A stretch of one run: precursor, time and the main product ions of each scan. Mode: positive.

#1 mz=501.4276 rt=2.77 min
pico 107.0878 intens. 99, pico 121.0130 intens. 82, pico 131.0334 intens. 90, pico 135.1150 intens. 91, pico 137.0065 intens. 199, pico 139.0197 intens. 87, pico 157.0142 intens. 170, pico 171.0166 intens. 129, pico 184.9888 intens. 86, pico 186.1613 intens. 101, pico 197.0591 intens. 81, pico 200.0871 intens. 82, pico 205.1048 intens. 91, pico 223.1017 intens. 128, pico 241.1224 intens. 87, pico 274.1373 intens. 78, pico 275.2344 intens. 77, pico 281.1824 intens. 78, pico 315.2446 intens. 86, pico 352.6671 intens. 77, pico 429.3488 intens. 90, pico 431.3874 intens. 84, pico 436.4176 intens. 85, pico 457.4088 intens. 124, pico 475.4013 intens. 139, pico 498.4427 intens. 80, pico 499.4084 intens. 191, pico 501.4273 intens. 1000

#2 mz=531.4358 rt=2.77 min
pico 95.0833 intens. 98, pico 97.0613 intens. 104, pico 137.0070 intens. 98, pico 172.0918 intens. 201, pico 207.1783 intens. 93, pico 209.1888 intens. 90, pico 210.9953 intens. 92, pico 212.0360 intens. 93, pico 255.3077 intens. 95, pico 261.0792 intens. 90, pico 280.9358 intens. 90, pico 288.9990 intens. 93, pico 291.2336 intens. 115, pico 299.1878 intens. 96, pico 309.3362 intens. 92, pico 331.2615 intens. 92, pico 335.0312 intens. 120, pico 363.1864 intens. 93, pico 395.2368 intens. 93, pico 418.3417 intens. 93, pico 483.3720 intens. 118, pico 485.4313 intens. 244, pico 486.4309 intens. 230, pico 487.4120 intens. 165, pico 489.4701 intens. 112, pico 528.4372 intens. 95, pico 529.4575 intens. 261, pico 531.4388 intens. 1000

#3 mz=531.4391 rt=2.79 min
pico 107.0836 intens. 150, pico 111.1198 intens. 102, pico 117.0859 intens. 103, pico 121.1077 intens. 92, pico 135.1205 intens. 106, pico 137.1280 intens. 84, pico 151.1517 intens. 89, pico 172.1033 intens. 84, pico 184.8904 intens. 98, pico 185.0968 intens. 94, pico 195.0661 intens. 85, pico 219.1779 intens. 95, pico 237.1202 intens. 84, pico 239.1202 intens. 100, pico 253.1207 intens. 96, pico 254.0989 intens. 146, pico 255.2345 intens. 87, pico 266.9801 intens. 85, pico 280.9557 intens. 106, pico 282.2833 intens. 104, pico 293.2111 intens. 87, pico 485.0558 intens. 87, pico 485.4310 intens. 390, pico 486.4407 intens. 191, pico 487.4034 intens. 300, pico 488.4108 intens. 84, pico 529.4562 intens. 516, pico 531.4384 intens. 1000

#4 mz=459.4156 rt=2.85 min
pico 118.9990 intens. 107, pico 119.0843 intens. 101, pico 123.1157 intens. 90, pico 139.1119 intens. 103, pico 145.9675 intens. 90, pico 147.0864 intens. 95, pico 152.0871 intens. 95, pico 153.0078 intens. 90, pico 165.1629 intens. 91, pico 171.0110 intens. 112, pico 172.0944 intens. 175, pico 185.0973 intens. 120, pico 187.0243 intens. 95, pico 192.1321 intens. 99, pico 212.0075 intens. 96, pico 213.0914 intens. 98, pico 299.0578 intens. 104, pico 301.2929 intens. 98, pico 309.0922 intens. 95, pico 314.8501 intens. 93, pico 352.3693 intens. 93, pico 381.2439 intens. 103, pico 387.1075 intens. 98, pico 415.3248 intens. 103, pico 457.2578 intens. 91, pico 457.3162 intens. 235, pico 457.3975 intens. 483, pico 459.4141 intens. 1000

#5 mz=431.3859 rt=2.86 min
pico 137.1327 intens. 40, pico 161.0955 intens. 41, pico 161.9797 intens. 43, pico 163.0795 intens. 54, pico 165.0579 intens. 43, pico 165.0919 intens. 80, pico 167.0713 intens. 58, pico 171.0047 intens. 42, pico 171.1269 intens. 46, pico 179.1088 intens. 51, pico 189.1648 intens. 72, pico 191.9802 intens. 42, pico 216.1210 intens. 45, pico 273.0983 intens. 41, pico 291.1963 intens. 44, pico 319.2667 intens. 43, pico 327.2235 intens. 44, pico 333.2689 intens. 43, pico 363.1817 intens. 41, pico 365.3821 intens. 52, pico 371.1536 intens. 41, pico 386.3138 intens. 42, pico 414.2692 intens. 64, pico 416.2643 intens. 46, pico 429.1750 intens. 60, pico 429.3206 intens. 65, pico 429.3654 intens. 72, pico 431.3864 intens. 1000

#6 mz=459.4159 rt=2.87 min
pico 108.0424 intens. 106, pico 111.1136 intens. 106, pico 121.1003 intens. 106, pico 137.0063 intens. 161, pico 143.1399 intens. 124, pico 149.1326 intens. 110, pico 151.9545 intens. 104, pico 152.0672 intens. 120, pico 154.0000 intens. 103, pico 158.9731 intens. 115, pico 164.1525 intens. 104, pico 177.1546 intens. 108, pico 249.8991 intens. 108, pico 284.1870 intens. 127, pico 302.1555 intens. 110, pico 329.3144 intens. 104, pico 347.3455 intens. 113, pico 357.3488 intens. 108, pico 411.4341 intens. 124, pico 414.3644 intens. 103, pico 417.2910 intens. 113, pico 446.1780 intens. 138, pico 456.3985 intens. 103, pico 457.3002 intens. 124, pico 457.3514 intens. 181, pico 457.3653 intens. 228, pico 457.3991 intens. 485, pico 459.4131 intens. 1000

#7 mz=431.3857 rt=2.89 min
pico 129.1289 intens. 46, pico 133.0823 intens. 44, pico 137.1326 intens. 40, pico 139.1160 intens. 46, pico 149.1325 intens. 43, pico 151.1468 intens. 44, pico 159.1133 intens. 39, pico 167.0146 intens. 38, pico 176.9852 intens. 40, pico 182.1553 intens. 55, pico 183.9950 intens. 44, pico 209.0621 intens. 40, pico 213.2126 intens. 38, pico 221.1924 intens. 56, pico 246.1891 intens. 42, pico 303.1927 intens. 48, pico 321.2977 intens. 40, pico 327.3187 intens. 48, pico 343.1752 intens. 42, pico 354.8203 intens. 43, pico 360.1420 intens. 42, pico 363.2836 intens. 38, pico 405.3618 intens. 39, pico 429.1729 intens. 89, pico 429.3207 intens. 66, pico 429.3752 intens. 78, pico 429.4294 intens. 45, pico 431.3847 intens. 1000

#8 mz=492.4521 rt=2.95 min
pico 93.0246 intens. 432, pico 98.0978 intens. 409, pico 99.0807 intens. 426, pico 121.1009 intens. 557, pico 137.1370 intens. 472, pico 145.1011 intens. 386, pico 163.1451 intens. 386, pico 187.0364 intens. 500, pico 192.0376 intens. 415, pico 199.1682 intens. 517, pico 225.0341 intens. 392, pico 251.1727 intens. 398, pico 254.2408 intens. 415, pico 254.2885 intens. 409, pico 257.7745 intens. 409, pico 294.9729 intens. 426, pico 347.3521 intens. 449, pico 361.3005 intens. 420, pico 381.3004 intens. 415, pico 392.3350 intens. 420, pico 447.3029 intens. 591, pico 448.3420 intens. 420, pico 455.3625 intens. 432, pico 473.4357 intens. 494, pico 475.3846 intens. 420, pico 475.4482 intens. 460, pico 489.3917 intens. 1000, pico 490.3900 intens. 881

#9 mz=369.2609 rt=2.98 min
pico 95.0875 intens. 72, pico 125.0996 intens. 91, pico 135.0503 intens. 82, pico 135.0734 intens. 67, pico 138.0233 intens. 81, pico 139.1137 intens. 81, pico 149.1205 intens. 76, pico 155.0155 intens. 81, pico 163.1481 intens. 102, pico 171.1159 intens. 76, pico 175.1627 intens. 99, pico 177.1573 intens. 85, pico 180.9876 intens. 72, pico 184.8871 intens. 69, pico 191.1356 intens. 75, pico 199.0088 intens. 71, pico 210.1991 intens. 71, pico 221.1867 intens. 74, pico 233.2003 intens. 104, pico 286.9851 intens. 85, pico 293.2793 intens. 77, pico 297.1544 intens. 107, pico 311.1954 intens. 81, pico 319.1566 intens. 72, pico 327.2325 intens. 129, pico 327.3549 intens. 75, pico 332.6776 intens. 76, pico 369.2605 intens. 1000

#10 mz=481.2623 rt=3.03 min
pico 100.0488 intens. 74, pico 101.0674 intens. 74, pico 107.0856 intens. 78, pico 109.0989 intens. 190, pico 111.1170 intens. 138, pico 113.1338 intens. 77, pico 123.1179 intens. 76, pico 135.1357 intens. 82, pico 137.1425 intens. 87, pico 144.0777 intens. 81, pico 151.1455 intens. 75, pico 167.1060 intens. 74, pico 173.0381 intens. 87, pico 179.1736 intens. 78, pico 225.2134 intens. 76, pico 241.0512 intens. 97, pico 276.0096 intens. 95, pico 363.3515 intens. 82, pico 418.4242 intens. 95, pico 420.3293 intens. 80, pico 426.3126 intens. 75, pico 447.4190 intens. 82, pico 461.4324 intens. 240, pico 462.4395 intens. 101, pico 478.4239 intens. 119, pico 478.7935 intens. 75, pico 479.3811 intens. 97, pico 481.2600 intens. 1000

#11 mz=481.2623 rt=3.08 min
pico 99.0788 intens. 60, pico 109.1050 intens. 70, pico 111.1130 intens. 63, pico 115.0534 intens. 59, pico 138.0067 intens. 64, pico 138.1468 intens. 66, pico 149.1323 intens. 59, pico 181.0193 intens. 62, pico 183.1696 intens. 94, pico 194.0067 intens. 75, pico 198.1988 intens. 62, pico 203.1774 intens. 59, pico 209.1854 intens. 66, pico 223.1298 intens. 75, pico 225.2220 intens. 61, pico 229.0506 intens. 68, pico 243.3091 intens. 64, pico 287.1651 intens. 68, pico 291.1787 intens. 80, pico 302.1962 intens. 65, pico 321.2759 intens. 62, pico 372.3063 intens. 71, pico 376.4177 intens. 66, pico 441.1277 intens. 66, pico 444.3357 intens. 61, pico 461.4307 intens. 109, pico 465.4258 intens. 63, pico 481.2606 intens. 1000

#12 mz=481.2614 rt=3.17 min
pico 125.1006 intens. 83, pico 137.0953 intens. 59, pico 139.1207 intens. 59, pico 163.1521 intens. 59, pico 169.0528 intens. 59, pico 179.1404 intens. 61, pico 201.1653 intens. 60, pico 215.0510 intens. 61, pico 218.9278 intens. 60, pico 236.2088 intens. 65, pico 239.2000 intens. 61, pico 248.9915 intens. 72, pico 253.1174 intens. 67, pico 284.2101 intens. 69, pico 310.8271 intens. 64, pico 321.3832 intens. 65, pico 331.0478 intens. 56, pico 356.0720 intens. 56, pico 370.2232 intens. 60, pico 375.3546 intens. 65, pico 420.3253 intens. 57, pico 437.3747 intens. 56, pico 443.4151 intens. 90, pico 462.1175 intens. 61, pico 462.4277 intens. 147, pico 479.2374 intens. 65, pico 479.3800 intens. 83, pico 481.2599 intens. 1000

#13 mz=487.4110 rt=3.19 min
pico 128.0606 intens. 62, pico 131.0858 intens. 69, pico 149.0210 intens. 60, pico 171.1347 intens. 61, pico 173.0958 intens. 93, pico 179.0594 intens. 68, pico 181.0599 intens. 86, pico 185.8902 intens. 82, pico 191.1356 intens. 62, pico 195.0635 intens. 61, pico 215.0599 intens. 66, pico 223.2016 intens. 61, pico 235.0709 intens. 70, pico 235.1959 intens. 81, pico 259.0853 intens. 67, pico 284.1669 intens. 72, pico 296.0911 intens. 64, pico 335.0639 intens. 64, pico 367.3301 intens. 67, pico 415.2993 intens. 60, pico 443.1894 intens. 88, pico 443.3819 intens. 130, pico 445.3752 intens. 66, pico 447.3472 intens. 125, pico 482.9307 intens. 82, pico 485.3551 intens. 74, pico 485.4033 intens. 89, pico 487.4124 intens. 1000

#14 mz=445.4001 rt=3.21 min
pico 50.9336 intens. 45, pico 95.0834 intens. 54, pico 99.9254 intens. 50, pico 121.0278 intens. 50, pico 141.8748 intens. 49, pico 149.0226 intens. 1000, pico 150.0252 intens. 45, pico 150.8071 intens. 55, pico 151.0830 intens. 53, pico 157.0089 intens. 48, pico 160.9866 intens. 46, pico 167.0392 intens. 57, pico 170.9809 intens. 51, pico 172.1056 intens. 47, pico 202.8969 intens. 47, pico 209.1365 intens. 65, pico 217.0813 intens. 46, pico 220.2116 intens. 49, pico 226.0640 intens. 59, pico 249.2296 intens. 58, pico 255.1006 intens. 48, pico 274.0182 intens. 46, pico 279.1986 intens. 53, pico 293.1288 intens. 48, pico 371.1575 intens. 47, pico 443.3031 intens. 53, pico 443.3835 intens. 123, pico 445.4009 intens. 854

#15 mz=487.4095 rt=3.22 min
pico 107.0896 intens. 160, pico 149.0206 intens. 100, pico 151.0026 intens. 107, pico 165.0881 intens. 100, pico 172.0997 intens. 102, pico 190.9291 intens. 122, pico 201.1057 intens. 128, pico 215.1847 intens. 117, pico 222.1924 intens. 111, pico 237.1044 intens. 143, pico 237.2177 intens. 117, pico 249.1041 intens. 113, pico 269.0982 intens. 111, pico 322.8275 intens. 109, pico 342.7219 intens. 109, pico 345.1956 intens. 111, pico 410.0934 intens. 102, pico 420.7037 intens. 109, pico 421.8991 intens. 133, pico 443.3780 intens. 152, pico 444.3481 intens. 105, pico 445.4131 intens. 100, pico 447.3405 intens. 214, pico 484.3806 intens. 113, pico 484.4289 intens. 160, pico 485.4003 intens. 231, pico 485.4366 intens. 135, pico 487.4112 intens. 1000

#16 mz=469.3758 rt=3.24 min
pico 52.9130 intens. 81, pico 104.9701 intens. 136, pico 123.1124 intens. 126, pico 126.1395 intens. 73, pico 134.9989 intens. 83, pico 137.1274 intens. 78, pico 149.1359 intens. 152, pico 152.1524 intens. 77, pico 155.0693 intens. 78, pico 171.0055 intens. 105, pico 172.0926 intens. 70, pico 189.0220 intens. 106, pico 212.0785 intens. 73, pico 214.2610 intens. 88, pico 223.1293 intens. 94, pico 238.1520 intens. 78, pico 287.1736 intens. 667, pico 288.1774 intens. 274, pico 289.1692 intens. 73, pico 329.1715 intens. 378, pico 330.1725 intens. 156, pico 355.2498 intens. 81, pico 395.8360 intens. 74, pico 429.3744 intens. 72, pico 457.4147 intens. 72, pico 467.3841 intens. 114, pico 467.5263 intens. 86, pico 469.3748 intens. 1000

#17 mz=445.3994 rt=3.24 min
pico 99.0449 intens. 54, pico 107.0832 intens. 65, pico 109.1044 intens. 67, pico 138.8554 intens. 57, pico 139.1038 intens. 63, pico 145.0961 intens. 69, pico 149.0220 intens. 1000, pico 150.0255 intens. 86, pico 164.7968 intens. 62, pico 175.0015 intens. 57, pico 177.0084 intens. 78, pico 180.9842 intens. 59, pico 191.1733 intens. 55, pico 196.9745 intens. 58, pico 200.0778 intens. 67, pico 204.9887 intens. 55, pico 208.9579 intens. 60, pico 213.1045 intens. 56, pico 243.0513 intens. 63, pico 245.1292 intens. 58, pico 257.2286 intens. 59, pico 333.1114 intens. 85, pico 365.2665 intens. 74, pico 382.9783 intens. 55, pico 401.3738 intens. 80, pico 403.4098 intens. 73, pico 443.3848 intens. 205, pico 445.4006 intens. 949

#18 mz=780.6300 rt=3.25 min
pico 97.1000 intens. 51, pico 104.1047 intens. 124, pico 105.1115 intens. 39, pico 132.1010 intens. 81, pico 133.1071 intens. 69, pico 202.0960 intens. 42, pico 215.0415 intens. 45, pico 229.0863 intens. 43, pico 239.2514 intens. 44, pico 289.0620 intens. 48, pico 291.0560 intens. 43, pico 301.0702 intens. 43, pico 337.0993 intens. 97, pico 355.1336 intens. 39, pico 380.9271 intens. 41, pico 398.8275 intens. 50, pico 435.0110 intens. 49, pico 445.4036 intens. 42, pico 469.3341 intens. 77, pico 469.3876 intens. 41, pico 487.4217 intens. 40, pico 525.3641 intens. 39, pico 532.3306 intens. 50, pico 563.2897 intens. 40, pico 590.3954 intens. 40, pico 608.5827 intens. 42, pico 710.5239 intens. 43, pico 780.6281 intens. 1000

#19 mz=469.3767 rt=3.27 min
pico 98.1077 intens. 111, pico 98.9561 intens. 109, pico 123.1127 intens. 147, pico 142.9755 intens. 105, pico 148.0830 intens. 107, pico 149.1274 intens. 121, pico 165.1596 intens. 130, pico 171.0052 intens. 143, pico 181.9995 intens. 105, pico 188.0805 intens. 105, pico 189.0141 intens. 121, pico 199.1093 intens. 109, pico 222.9190 intens. 143, pico 254.1111 intens. 119, pico 287.1747 intens. 742, pico 288.1782 intens. 215, pico 304.3077 intens. 136, pico 329.1710 intens. 382, pico 330.1798 intens. 105, pico 350.0208 intens. 105, pico 377.3206 intens. 115, pico 382.3880 intens. 107, pico 420.7363 intens. 137, pico 437.7898 intens. 132, pico 444.8176 intens. 130, pico 466.3268 intens. 124, pico 466.5216 intens. 128, pico 469.3766 intens. 1000

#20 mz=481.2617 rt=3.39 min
pico 101.0553 intens. 52, pico 107.0917 intens. 52, pico 111.9552 intens. 54, pico 125.0927 intens. 52, pico 125.1305 intens. 48, pico 135.1240 intens. 51, pico 149.1396 intens. 62, pico 151.9370 intens. 48, pico 162.0325 intens. 51, pico 172.0901 intens. 59, pico 202.0287 intens. 52, pico 218.8599 intens. 56, pico 233.2272 intens. 52, pico 238.1250 intens. 54, pico 240.8196 intens. 55, pico 249.2266 intens. 49, pico 280.1462 intens. 53, pico 280.1795 intens. 47, pico 289.0796 intens. 56, pico 303.2097 intens. 50, pico 322.7920 intens. 55, pico 323.2600 intens. 54, pico 347.2560 intens. 54, pico 362.9726 intens. 48, pico 384.8527 intens. 59, pico 409.2407 intens. 52, pico 461.4423 intens. 103, pico 481.2596 intens. 1000

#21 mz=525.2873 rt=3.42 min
pico 107.9677 intens. 73, pico 129.9611 intens. 55, pico 134.0056 intens. 62, pico 137.0602 intens. 61, pico 137.1376 intens. 70, pico 158.1117 intens. 57, pico 160.9664 intens. 63, pico 165.1648 intens. 59, pico 170.9991 intens. 69, pico 172.9882 intens. 56, pico 179.0084 intens. 63, pico 203.1745 intens. 57, pico 219.1187 intens. 58, pico 226.8867 intens. 66, pico 277.1002 intens. 56, pico 277.9413 intens. 69, pico 279.9332 intens. 62, pico 301.1780 intens. 58, pico 365.1305 intens. 67, pico 376.9616 intens. 58, pico 378.3252 intens. 72, pico 425.0366 intens. 56, pico 469.3696 intens. 56, pico 472.7548 intens. 58, pico 473.9425 intens. 56, pico 522.5935 intens. 120, pico 523.6016 intens. 62, pico 525.2858 intens. 1000

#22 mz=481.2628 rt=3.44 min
pico 65.9631 intens. 77, pico 109.1008 intens. 67, pico 114.0770 intens. 86, pico 132.9862 intens. 77, pico 164.2009 intens. 71, pico 166.9942 intens. 71, pico 173.0955 intens. 67, pico 177.1626 intens. 67, pico 196.8862 intens. 73, pico 226.0706 intens. 77, pico 250.0594 intens. 71, pico 251.9142 intens. 73, pico 261.9054 intens. 102, pico 274.9970 intens. 72, pico 284.7737 intens. 71, pico 302.8988 intens. 68, pico 303.0995 intens. 76, pico 305.8048 intens. 75, pico 346.7752 intens. 70, pico 353.1825 intens. 70, pico 368.7945 intens. 73, pico 371.4409 intens. 68, pico 415.3887 intens. 90, pico 421.4430 intens. 90, pico 439.1062 intens. 86, pico 461.4352 intens. 99, pico 462.4488 intens. 68, pico 481.2606 intens. 1000

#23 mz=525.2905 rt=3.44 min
pico 142.9307 intens. 72, pico 145.0991 intens. 62, pico 175.1443 intens. 69, pico 179.1818 intens. 67, pico 184.8860 intens. 108, pico 194.9386 intens. 64, pico 196.9391 intens. 68, pico 197.1205 intens. 64, pico 205.2372 intens. 69, pico 238.9267 intens. 70, pico 244.8344 intens. 64, pico 251.1387 intens. 72, pico 272.8619 intens. 63, pico 284.8072 intens. 63, pico 293.9640 intens. 74, pico 301.2026 intens. 89, pico 315.0012 intens. 82, pico 334.1731 intens. 65, pico 351.3246 intens. 79, pico 373.7545 intens. 73, pico 408.9520 intens. 65, pico 481.7651 intens. 63, pico 488.2835 intens. 70, pico 504.3671 intens. 63, pico 522.5933 intens. 81, pico 523.4341 intens. 71, pico 523.5919 intens. 129, pico 525.2879 intens. 1000

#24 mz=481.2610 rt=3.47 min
pico 91.0548 intens. 95, pico 121.1012 intens. 105, pico 144.9746 intens. 99, pico 162.9399 intens. 105, pico 165.1662 intens. 95, pico 173.0173 intens. 89, pico 175.1496 intens. 87, pico 177.1573 intens. 167, pico 184.9293 intens. 119, pico 251.2048 intens. 94, pico 254.0958 intens. 92, pico 268.1150 intens. 89, pico 276.8163 intens. 91, pico 278.8009 intens. 97, pico 309.3013 intens. 99, pico 314.7437 intens. 92, pico 318.8091 intens. 89, pico 345.8615 intens. 108, pico 357.8449 intens. 100, pico 359.3769 intens. 91, pico 399.2700 intens. 97, pico 419.3766 intens. 94, pico 421.3614 intens. 111, pico 438.7605 intens. 92, pico 439.1228 intens. 97, pico 443.3464 intens. 95, pico 479.3799 intens. 94, pico 481.2615 intens. 1000

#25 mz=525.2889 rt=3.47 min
pico 95.0817 intens. 84, pico 118.0753 intens. 91, pico 147.1198 intens. 97, pico 158.0796 intens. 88, pico 164.1551 intens. 85, pico 174.1041 intens. 95, pico 202.9087 intens. 98, pico 205.1404 intens. 82, pico 217.8792 intens. 101, pico 240.1480 intens. 115, pico 249.1109 intens. 85, pico 254.1307 intens. 85, pico 279.0133 intens. 93, pico 299.1224 intens. 85, pico 305.8048 intens. 106, pico 318.7377 intens. 88, pico 325.3081 intens. 95, pico 328.1754 intens. 93, pico 338.3539 intens. 94, pico 347.0307 intens. 84, pico 358.3640 intens. 84, pico 359.0567 intens. 88, pico 367.8865 intens. 93, pico 418.7662 intens. 84, pico 449.0504 intens. 95, pico 522.5926 intens. 198, pico 523.5970 intens. 283, pico 525.2870 intens. 1000

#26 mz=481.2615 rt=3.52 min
pico 97.1041 intens. 89, pico 105.0139 intens. 74, pico 144.0042 intens. 84, pico 149.1299 intens. 86, pico 155.0375 intens. 92, pico 183.9543 intens. 107, pico 187.8407 intens. 85, pico 251.9137 intens. 70, pico 253.0065 intens. 74, pico 254.8944 intens. 68, pico 266.8725 intens. 79, pico 270.9209 intens. 70, pico 303.7948 intens. 98, pico 313.7915 intens. 70, pico 328.7800 intens. 71, pico 340.7377 intens. 80, pico 343.0496 intens. 116, pico 343.3221 intens. 71, pico 347.2225 intens. 74, pico 351.3275 intens. 76, pico 383.7614 intens. 90, pico 396.1375 intens. 71, pico 399.8413 intens. 71, pico 403.3428 intens. 78, pico 416.0322 intens. 74, pico 430.2737 intens. 73, pico 461.4334 intens. 73, pico 481.2600 intens. 1000

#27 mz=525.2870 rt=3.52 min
pico 105.0404 intens. 65, pico 107.0876 intens. 72, pico 109.1005 intens. 64, pico 123.1130 intens. 86, pico 153.1277 intens. 78, pico 164.9758 intens. 62, pico 175.8708 intens. 74, pico 184.8955 intens. 71, pico 189.1617 intens. 65, pico 233.0541 intens. 75, pico 284.8099 intens. 63, pico 288.2588 intens. 71, pico 289.8337 intens. 68, pico 293.1425 intens. 72, pico 299.1940 intens. 65, pico 335.2924 intens. 68, pico 339.1032 intens. 70, pico 379.7572 intens. 64, pico 382.7380 intens. 63, pico 389.0952 intens. 80, pico 402.8399 intens. 66, pico 408.0150 intens. 72, pico 419.8603 intens. 75, pico 424.9096 intens. 68, pico 505.4692 intens. 79, pico 522.5913 intens. 145, pico 522.6806 intens. 65, pico 525.2878 intens. 1000

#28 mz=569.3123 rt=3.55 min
pico 122.1050 intens. 112, pico 155.1389 intens. 115, pico 186.9019 intens. 106, pico 207.1348 intens. 119, pico 254.0159 intens. 115, pico 267.8344 intens. 112, pico 287.1359 intens. 119, pico 298.8604 intens. 121, pico 310.3011 intens. 159, pico 355.8950 intens. 101, pico 357.1711 intens. 108, pico 368.7782 intens. 101, pico 373.7227 intens. 104, pico 378.8240 intens. 121, pico 393.0495 intens. 99, pico 397.9989 intens. 104, pico 401.2693 intens. 141, pico 401.6994 intens. 110, pico 417.9479 intens. 108, pico 436.3103 intens. 97, pico 438.7426 intens. 103, pico 457.3516 intens. 97, pico 508.3959 intens. 135, pico 511.3044 intens. 97, pico 513.7704 intens. 106, pico 522.1714 intens. 119, pico 524.2766 intens. 106, pico 569.3106 intens. 1000

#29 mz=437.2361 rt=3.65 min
pico 109.1017 intens. 112, pico 111.1261 intens. 103, pico 114.0006 intens. 129, pico 117.0687 intens. 98, pico 127.9931 intens. 119, pico 133.9345 intens. 103, pico 147.0137 intens. 108, pico 161.0576 intens. 110, pico 187.1552 intens. 138, pico 198.9050 intens. 105, pico 204.9127 intens. 101, pico 210.9808 intens. 129, pico 214.9345 intens. 99, pico 241.8019 intens. 106, pico 243.9250 intens. 113, pico 258.8645 intens. 99, pico 307.2560 intens. 113, pico 311.1603 intens. 160, pico 316.8701 intens. 112, pico 325.1360 intens. 122, pico 331.1493 intens. 110, pico 351.2313 intens. 106, pico 354.2291 intens. 106, pico 389.2175 intens. 105, pico 401.2225 intens. 106, pico 423.8294 intens. 128, pico 434.4449 intens. 144, pico 437.2366 intens. 1000

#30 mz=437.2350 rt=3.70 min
pico 123.9946 intens. 106, pico 131.0833 intens. 91, pico 135.1171 intens. 99, pico 147.0786 intens. 105, pico 152.9753 intens. 94, pico 162.9549 intens. 94, pico 188.9185 intens. 92, pico 211.1162 intens. 103, pico 217.0464 intens. 113, pico 248.8941 intens. 94, pico 251.9138 intens. 106, pico 256.8404 intens. 116, pico 259.0848 intens. 97, pico 286.3183 intens. 99, pico 314.8313 intens. 108, pico 320.8771 intens. 103, pico 332.1841 intens. 124, pico 359.2972 intens. 102, pico 363.4007 intens. 100, pico 364.6574 intens. 100, pico 366.4119 intens. 131, pico 374.3228 intens. 92, pico 387.9552 intens. 95, pico 390.9404 intens. 99, pico 414.8534 intens. 106, pico 418.7777 intens. 94, pico 435.1821 intens. 103, pico 437.2342 intens. 1000

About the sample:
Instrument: maXis
This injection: run type: blank
Title: Cave Bacteria Metabolic Profiling
